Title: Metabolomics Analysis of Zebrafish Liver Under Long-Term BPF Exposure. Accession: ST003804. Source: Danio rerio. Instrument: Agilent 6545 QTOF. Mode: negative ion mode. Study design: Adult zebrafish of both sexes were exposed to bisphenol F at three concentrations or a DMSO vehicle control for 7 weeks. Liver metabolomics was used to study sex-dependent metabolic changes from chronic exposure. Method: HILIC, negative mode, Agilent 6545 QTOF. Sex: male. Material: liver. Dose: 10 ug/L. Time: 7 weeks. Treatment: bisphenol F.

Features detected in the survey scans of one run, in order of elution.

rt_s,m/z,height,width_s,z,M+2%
25,246.0,3.0e2,26,-,-
27,85.0,3.4e2,20,-,-
38,150.0,3.4e2,19,-,-
42,343.1,3.3e2,8,-,-
44,195.9,3.0e2,8,-,-
49,485.1,3.3e2,15,-,-
49,125.9,2.8e2,13,-,-
54,381.2,3.4e2,10,-,-
56,355.3,3.4e2,5,-,-
56,383.4,3.1e2,5,-,-
56,387.2,2.7e2,4,-,-
59,621.4,3.3e2,5,-,-
61,336.3,3.1e2,7,-,-
63,239.1,3.2e2,6,-,-
64,918.6,3.2e2,5,-,-
69,873.7,2.9e2,6,-,-
69,768.3,2.8e2,7,-,-
74,93.0,3.3e2,7,-,-
78,85.0,3.4e2,4,-,-
79,147.0,2.9e2,9,-,-
81,175.0,3.4e2,8,-,-
84,499.2,3.2e2,9,-,-
85,562.9,3.3e2,16,-,-
102,139.0,3.0e2,6,-,-
104,883.5,3.0e2,9,-,-
105,892.6,3.3e2,8,-,-
106,533.3,2.2e2,6,-,-
110,171.1,3.3e2,9,-,-
114,125.9,3.0e2,8,-,-
118,83.0,3.2e2,6,-,-
124,129.1,3.1e2,32,-,-
127,256.2,3.2e2,10,-,-
130,238.1,3.2e2,12,-,-
136,89.0,2.7e2,15,-,-
140,167.1,3.0e2,8,-,-
143,150.0,3.5e2,15,-,-
144,195.9,2.3e2,6,-,-
153,150.0,2.9e2,7,-,-
163,256.2,3.2e2,11,-,-
165,71.0,3.6e2,16,-,-
166,171.1,3.4e2,50,-,-
172,256.2,3.2e2,10,-,-
174,448.0,3.0e2,9,-,-
180,966.0,3.3e2,96,-,-
181,239.1,2.5e2,14,-,-
186,198.0,2.8e2,5,-,-
188,256.2,3.3e2,11,-,-
188,103.0,3.3e2,20,-,-
190,243.1,2.9e2,12,-,-
194,400.1,3.1e2,14,-,-
198,85.0,2.9e2,21,-,-
205,150.0,2.9e2,13,-,-
206,147.0,2.5e2,11,-,-
207,403.9,3.3e2,14,-,-
211,105.9,2.8e2,20,-,-
212,256.2,2.9e2,14,-,-
217,85.0,3.2e2,6,-,-
223,297.2,2.9e2,10,-,-
225,232.9,3.0e2,26,-,-
225,150.0,2.8e2,11,-,-
233,254.0,3.3e2,16,-,-
236,184.1,3.0e2,28,-,-
237,343.1,2.8e2,5,-,-
241,239.1,3.0e2,6,-,-
248,105.9,3.0e2,13,-,-
252,188.1,2.7e2,6,-,-
253,101.1,2.9e2,8,-,-
259,336.9,3.4e2,13,-,-
260,301.0,3.4e2,11,-,-
263,325.2,2.5e2,9,-,-
264,300.0,2.9e2,9,-,-
273,89.0,3.0e2,9,-,-
274,101.1,3.1e2,15,-,-
274,966.0,2.8e2,6,-,-
283,102.1,3.1e2,7,-,-
284,136.0,3.3e2,5,-,-
286,129.0,3.2e2,4,-,-
286,258.9,2.7e2,9,-,-
291,75.0,2.8e2,6,-,-
292,248.1,3.4e2,7,-,-
294,92.0,3.2e2,21,-,-
297,140.1,3.5e2,32,-,-
303,128.0,2.4e2,11,-,-
305,161.0,2.7e2,10,-,-
306,229.1,2.8e2,16,-,-
309,311.1,3.5e2,12,-,-
309,105.9,2.5e2,7,-,-
310,336.9,3.4e2,18,-,-
312,311.2,3.2e2,19,-,-
318,354.0,3.1e2,4,-,-
322,387.0,3.5e2,8,-,-
322,327.1,3.3e2,4,-,-
322,252.1,3.2e2,6,-,-
325,190.0,3.0e2,6,-,-
326,174.0,3.0e2,5,-,-
334,385.0,3.3e2,5,-,-
337,130.0,3.5e2,29,-,-
338,101.1,3.2e2,22,-,-
343,173.1,3.0e2,5,-,-
344,173.0,3.2e2,18,-,-
